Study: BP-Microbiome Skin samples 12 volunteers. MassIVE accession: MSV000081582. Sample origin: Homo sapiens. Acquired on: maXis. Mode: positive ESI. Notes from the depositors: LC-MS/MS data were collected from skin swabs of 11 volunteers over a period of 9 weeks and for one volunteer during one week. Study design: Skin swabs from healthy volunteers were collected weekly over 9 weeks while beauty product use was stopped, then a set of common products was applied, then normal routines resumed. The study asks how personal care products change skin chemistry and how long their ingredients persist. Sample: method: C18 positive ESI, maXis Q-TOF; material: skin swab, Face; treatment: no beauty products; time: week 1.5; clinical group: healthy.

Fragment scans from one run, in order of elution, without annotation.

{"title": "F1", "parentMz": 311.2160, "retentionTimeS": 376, "data": {"99.084": 43,"245.867": 4,"261.128": 35,"271.024": 4,"294.261": 30,"309.177": 21,"309.240": 25,"311.217": 100}}

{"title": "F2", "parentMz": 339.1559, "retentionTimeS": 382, "data": {"87.043": 33,"142.938": 22,"163.072": 17,"177.078": 26,"183.095": 24,"249.157": 23,"250.978": 3,"314.136": 17,"324.279": 23,"337.218": 7,"339.154": 100}}

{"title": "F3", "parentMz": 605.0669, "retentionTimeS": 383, "data": {"89.062": 43,"102.065": 45,"125.094": 38,"133.085": 82,"134.094": 40,"177.103": 39,"267.234": 45,"286.160": 45,"327.196": 44,"377.230": 44,"387.224": 50,"401.210": 43,"452.329": 39,"463.247": 38,"509.408": 72,"526.425": 100,"602.461": 38,"603.360": 39}}

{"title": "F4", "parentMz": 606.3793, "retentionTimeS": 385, "data": {"85.100": 43,"124.082": 47,"127.144": 43,"174.098": 49,"185.134": 42,"193.089": 46,"221.139": 39,"249.117": 46,"325.674": 60,"329.242": 53,"374.759": 50,"526.428": 100,"527.420": 48,"567.311": 43,"595.814": 50,"599.386": 50,"603.317": 54,"603.405": 43}}

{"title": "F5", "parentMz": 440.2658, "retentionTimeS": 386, "data": {"107.082": 52,"109.099": 55,"113.131": 92,"115.116": 57,"133.101": 50,"155.055": 47,"176.879": 45,"180.979": 100,"198.994": 51,"227.190": 44,"235.112": 60,"337.219": 52,"338.205": 46,"355.216": 55,"381.151": 43,"385.210": 55,"419.170": 43,"432.816": 44}}

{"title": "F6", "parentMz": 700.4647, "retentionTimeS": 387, "data": {"102.063": 40,"117.086": 59,"124.076": 37,"144.072": 39,"162.129": 34,"165.084": 40,"168.047": 40,"267.228": 68,"295.702": 38,"354.718": 43,"605.420": 47,"606.415": 53,"628.884": 34,"629.367": 34,"691.937": 45,"691.971": 59,"697.428": 34,"700.465": 100}}

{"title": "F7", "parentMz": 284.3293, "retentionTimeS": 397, "data": {"80.955": 4,"97.102": 7,"98.871": 2,"111.083": 5,"121.098": 7,"129.090": 4,"149.132": 5,"157.890": 5,"163.077": 7,"171.136": 6,"185.148": 4,"191.182": 4,"245.207": 5,"263.991": 3,"265.265": 6,"281.838": 10,"282.169": 3,"284.328": 100}}

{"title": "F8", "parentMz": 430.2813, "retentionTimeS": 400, "data": {"89.058": 29,"109.101": 33,"123.119": 29,"125.101": 26,"134.101": 30,"151.094": 48,"167.100": 29,"209.124": 38,"231.112": 38,"307.990": 27,"324.319": 31,"329.170": 33,"333.298": 100,"334.094": 27,"334.302": 40,"350.332": 25,"386.905": 26,"430.275": 33}}

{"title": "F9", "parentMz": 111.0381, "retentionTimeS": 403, "data": {"98.511": 100,"99.530": 55}}

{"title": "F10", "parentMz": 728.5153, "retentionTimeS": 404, "data": {"119.083": 79,"146.091": 40,"147.119": 38,"177.114": 42,"199.116": 45,"210.123": 38,"213.195": 49,"226.927": 46,"253.217": 100,"269.241": 51,"287.170": 42,"297.241": 38,"321.201": 42,"451.269": 40,"633.560": 40,"712.456": 38,"725.456": 44,"728.521": 43}}

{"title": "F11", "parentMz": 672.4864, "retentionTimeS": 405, "data": {"89.060": 31,"117.094": 33,"124.083": 31,"132.080": 31,"133.078": 31,"177.113": 53,"190.112": 28,"241.216": 100,"242.218": 33,"248.151": 30,"269.251": 33,"325.247": 30,"331.193": 41,"333.197": 29,"359.192": 39,"377.268": 28,"461.760": 32,"653.982": 30}}

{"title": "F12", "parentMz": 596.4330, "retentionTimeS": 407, "data": {"102.079": 40,"107.098": 37,"110.115": 28,"133.082": 48,"155.107": 28,"163.074": 44,"231.024": 30,"253.216": 83,"254.217": 31,"255.225": 39,"389.239": 34,"395.081": 27,"430.779": 28,"452.269": 29,"461.135": 29,"579.399": 30,"580.409": 49,"596.433": 100}}

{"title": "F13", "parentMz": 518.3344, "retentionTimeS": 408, "data": {"133.087": 50,"134.093": 43,"177.116": 49,"221.133": 54,"248.132": 53,"270.184": 50,"280.199": 56,"287.146": 58,"319.216": 47,"365.150": 43,"384.207": 43,"421.351": 96,"438.382": 100,"439.029": 45,"439.387": 79,"451.171": 48,"516.396": 71,"516.497": 45}}

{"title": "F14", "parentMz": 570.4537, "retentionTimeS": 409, "data": {"83.085": 28,"111.074": 32,"113.130": 29,"117.091": 28,"133.090": 59,"191.111": 26,"241.217": 29,"303.069": 25,"308.227": 25,"353.169": 27,"385.237": 30,"451.289": 39,"487.356": 42,"488.368": 40,"489.361": 32,"553.430": 57,"554.418": 29,"570.456": 100}}

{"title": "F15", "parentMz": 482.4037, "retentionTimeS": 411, "data": {"80.062": 16,"126.133": 16,"133.086": 66,"177.106": 18,"207.120": 21,"265.172": 18,"277.093": 19,"283.172": 20,"288.135": 24,"328.280": 25,"340.204": 19,"341.320": 21,"465.377": 100,"466.381": 32,"467.364": 17,"467.394": 16,"479.284": 16,"482.399": 61}}

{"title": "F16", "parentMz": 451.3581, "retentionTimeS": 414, "data": {"133.080": 40,"133.105": 43,"134.096": 64,"185.023": 41,"215.109": 60,"239.149": 43,"241.218": 100,"241.251": 79,"242.209": 43,"257.262": 51,"283.176": 51,"296.181": 43,"315.194": 43,"351.177": 50,"359.187": 41,"404.817": 59,"419.768": 43,"451.364": 74}}

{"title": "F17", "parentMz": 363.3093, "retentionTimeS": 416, "data": {"86.072": 15,"89.060": 43,"108.080": 68,"115.956": 29,"119.076": 68,"134.091": 41,"148.933": 34,"163.077": 40,"165.114": 31,"195.123": 36,"213.215": 30,"236.106": 43,"241.223": 45,"299.254": 24,"363.304": 100}}

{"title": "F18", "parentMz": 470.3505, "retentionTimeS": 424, "data": {"93.072": 75,"133.080": 80,"141.091": 80,"177.110": 81,"195.133": 81,"226.945": 79,"268.709": 91,"276.144": 100,"323.228": 83,"337.102": 100,"363.219": 81,"363.259": 96,"370.734": 75,"391.344": 100,"395.789": 79,"435.293": 76,"461.842": 79,"468.039": 89}}

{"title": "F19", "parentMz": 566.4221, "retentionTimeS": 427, "data": {"89.058": 14,"109.107": 15,"113.059": 14,"125.026": 13,"133.087": 16,"144.067": 15,"186.120": 16,"205.191": 16,"206.894": 15,"255.196": 14,"267.228": 100,"436.982": 18,"498.748": 18,"517.279": 14,"549.390": 48,"557.405": 14,"564.421": 15,"566.427": 39}}

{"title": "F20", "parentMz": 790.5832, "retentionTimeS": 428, "data": {"89.058": 30,"102.065": 28,"131.072": 29,"133.083": 32,"144.077": 41,"177.140": 33,"221.132": 31,"235.118": 31,"241.220": 30,"297.218": 42,"309.275": 30,"332.928": 35,"335.293": 29,"537.065": 26,"715.250": 31,"729.559": 32,"773.583": 39,"790.591": 100}}

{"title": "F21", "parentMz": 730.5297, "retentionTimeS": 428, "data": {"89.059": 7,"133.084": 13,"166.089": 5,"255.231": 100,"256.231": 36,"283.265": 4,"295.263": 5,"362.768": 4,"713.499": 8,"714.500": 4,"715.514": 5,"730.526": 58}}

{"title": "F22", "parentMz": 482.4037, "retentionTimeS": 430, "data": {"89.054": 25,"133.088": 70,"153.073": 30,"173.113": 33,"187.098": 32,"202.084": 24,"244.131": 30,"268.230": 27,"283.174": 94,"284.178": 35,"301.058": 29,"381.345": 25,"398.212": 25,"465.320": 23,"465.380": 100,"465.440": 26,"466.373": 60,"479.309": 24}}

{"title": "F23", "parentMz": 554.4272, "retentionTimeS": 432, "data": {"89.062": 5,"113.092": 6,"131.081": 6,"133.089": 9,"137.096": 5,"177.111": 5,"254.102": 5,"255.230": 100,"255.288": 7,"256.233": 18,"316.950": 6,"327.211": 6,"441.223": 6,"475.920": 6,"537.399": 11,"537.987": 5,"546.858": 6,"554.424": 38}}

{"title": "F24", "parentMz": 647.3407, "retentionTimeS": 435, "data": {"117.096": 5,"221.136": 4,"265.100": 5,"298.714": 4,"309.126": 7,"337.124": 4,"351.140": 5,"491.300": 4,"498.336": 5,"527.398": 12,"527.709": 5,"545.442": 4,"567.365": 5,"609.935": 4,"626.464": 4,"644.413": 4,"644.994": 4,"647.340": 100}}

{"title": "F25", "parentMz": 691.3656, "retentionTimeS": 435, "data": {"133.081": 10,"193.131": 6,"220.933": 5,"237.067": 6,"265.107": 6,"308.269": 5,"331.182": 5,"387.273": 5,"441.215": 6,"487.839": 8,"533.676": 6,"535.303": 5,"571.416": 14,"590.439": 8,"611.483": 8,"612.555": 5,"689.452": 6,"691.367": 100}}

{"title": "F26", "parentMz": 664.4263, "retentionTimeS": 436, "data": {"89.062": 19,"107.088": 17,"133.081": 22,"155.092": 19,"175.093": 16,"283.262": 15,"285.280": 18,"298.354": 15,"303.114": 17,"307.941": 15,"311.282": 14,"379.348": 16,"521.879": 23,"531.336": 18,"567.439": 42,"568.362": 18,"584.474": 100,"585.485": 27}}

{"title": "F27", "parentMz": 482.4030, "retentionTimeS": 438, "data": {"134.092": 53,"140.069": 100,"149.062": 52,"158.961": 53,"166.087": 50,"179.133": 64,"277.087": 47,"298.076": 46,"308.123": 67,"319.192": 48,"349.236": 66,"357.070": 46,"365.272": 52,"372.104": 44,"423.210": 88,"464.254": 47,"465.378": 89,"466.396": 59}}

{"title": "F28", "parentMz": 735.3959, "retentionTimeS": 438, "data": {"89.058": 78,"180.958": 66,"185.113": 82,"204.062": 67,"235.085": 77,"251.820": 92,"264.125": 75,"302.026": 67,"310.308": 77,"311.289": 100,"365.253": 81,"367.262": 96,"429.247": 66,"463.261": 78,"470.835": 80,"541.323": 67,"701.074": 96,"708.923": 75}}

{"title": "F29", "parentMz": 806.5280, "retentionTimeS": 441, "data": {"133.084": 19,"155.104": 28,"161.098": 20,"168.112": 23,"177.108": 21,"195.008": 24,"208.188": 29,"220.212": 20,"221.129": 24,"245.132": 20,"272.200": 20,"289.161": 24,"396.248": 21,"443.231": 21,"724.526": 20,"802.575": 25,"804.522": 19,"806.533": 100}}

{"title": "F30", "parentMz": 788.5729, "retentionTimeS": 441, "data": {"89.060": 11,"115.069": 9,"133.084": 16,"183.009": 10,"190.930": 10,"200.141": 11,"265.088": 9,"269.247": 100,"270.251": 13,"270.277": 9,"311.281": 9,"311.300": 11,"352.886": 11,"362.219": 9,"459.213": 10,"761.024": 12,"774.116": 10,"788.574": 45}}
